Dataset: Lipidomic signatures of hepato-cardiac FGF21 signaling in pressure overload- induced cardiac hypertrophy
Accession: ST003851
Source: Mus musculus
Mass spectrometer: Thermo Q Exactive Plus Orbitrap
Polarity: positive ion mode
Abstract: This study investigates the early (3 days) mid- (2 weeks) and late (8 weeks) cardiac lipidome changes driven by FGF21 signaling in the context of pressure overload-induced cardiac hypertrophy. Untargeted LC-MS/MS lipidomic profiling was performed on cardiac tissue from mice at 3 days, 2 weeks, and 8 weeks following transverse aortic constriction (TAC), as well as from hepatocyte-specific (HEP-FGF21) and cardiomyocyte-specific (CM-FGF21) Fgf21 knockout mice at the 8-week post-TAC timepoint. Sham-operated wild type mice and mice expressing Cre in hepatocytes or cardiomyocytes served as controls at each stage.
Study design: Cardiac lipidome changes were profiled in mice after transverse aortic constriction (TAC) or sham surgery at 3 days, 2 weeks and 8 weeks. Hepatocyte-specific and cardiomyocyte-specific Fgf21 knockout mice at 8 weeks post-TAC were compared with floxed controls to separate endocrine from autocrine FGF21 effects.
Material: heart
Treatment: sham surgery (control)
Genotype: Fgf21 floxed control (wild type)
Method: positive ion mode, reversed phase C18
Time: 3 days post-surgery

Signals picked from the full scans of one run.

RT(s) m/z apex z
735 730.5753 2.1e6 1
739 814.6314 5.5e6 1
747 636.5572 4.2e6 1
747 641.5121 3.2e6 1
749 592.5671 4.5e6 1
749 574.5562 2.4e6 1
759 746.5707 6.2e6 1
783 773.6524 2.1e7 1
788 874.6674 2.7e6 1
790 780.5903 6.4e6 1
790 830.6050 5.2e6 1
790 848.6519 4.7e6 1
790 802.6321 3.4e6 1
790 772.6217 3.0e6 1
790 652.6714 2.2e6 1
793 804.5856 4.8e7 1
793 799.6694 1.7e7 1
793 834.5998 2.4e6 1
795 748.6222 1.3e7 1
795 580.5661 3.3e6 -
797 686.5729 1.2e7 -
799 807.6093 3.4e6 1
799 704.5595 2.2e6 1
801 774.6376 7.3e6 1
801 730.5752 6.6e6 1
801 606.5825 5.1e6 1
801 652.5517 4.9e6 1
801 678.5667 3.0e6 1
801 588.5715 2.5e6 -
803 780.5906 1.3e7 1
803 824.6512 4.0e6 1
805 813.6799 1.3e8 1
807 787.6632 2.5e8 1
807 704.5822 4.2e6 1
807 809.6498 3.4e6 1
807 612.5556 2.7e6 -
809 662.5722 2.2e7 -
809 790.6319 6.1e6 1
809 800.6516 4.8e6 1
811 816.6466 1.9e7 1
811 756.5906 7.7e6 1
811 782.6070 3.1e6 1
815 594.5820 3.1e7 1
815 576.5713 1.8e7 -
815 638.5722 5.7e6 1
818 774.6011 4.7e6 1
818 758.6062 2.4e6 -
820 620.5984 1.8e7 1
820 602.5876 9.2e6 1
820 707.7030 2.7e6 -
820 816.7032 2.2e6 1
820 721.7185 2.1e6 -
822 790.6885 2.1e6 1
825 628.5516 2.8e6 1
827 801.6794 6.2e7 1
827 654.5676 7.5e6 1
827 823.6655 3.5e6 1
827 696.6141 3.2e6 1
833 680.5824 3.8e7 1
833 722.6294 1.4e7 1
833 608.5979 9.5e6 -
833 708.6139 8.7e6 1
833 764.6757 6.1e6 1
833 590.5871 5.2e6 -
833 750.6601 4.6e6 -
833 685.5372 3.0e6 -
835 706.5988 1.3e7 1
835 748.6454 4.8e6 1
835 734.6295 3.0e6 1
837 647.4591 3.2e7 1
837 764.5744 5.4e6 1
837 776.6526 2.6e6 1
837 732.6138 2.6e6 1
837 663.4539 2.3e6 1
839 750.5591 8.9e6 1
839 634.6143 7.1e6 1
839 616.6033 3.4e6 1
843 815.6940 7.1e7 1
843 837.6810 3.9e6 1
844 744.5931 5.6e6 1
844 727.5663 3.6e6 1
848 648.6294 1.8e7 1
848 630.6183 9.1e6 1
848 735.7340 2.8e6 1
848 749.7498 2.3e6 1
850 622.6137 4.8e7 1
850 604.6032 2.6e7 1
850 709.7186 7.8e6 1
850 723.7340 5.9e6 1
850 644.5952 4.7e6 1
850 680.6667 3.8e6 1
850 681.6866 2.6e6 -
854 648.6301 9.9e6 1
854 630.6192 4.9e6 1
857 656.5831 1.1e7 1
857 698.6298 5.2e6 1
857 740.6768 2.7e6 1
859 682.5985 3.5e7 1
859 724.6449 1.3e7 1
859 766.6913 5.9e6 1
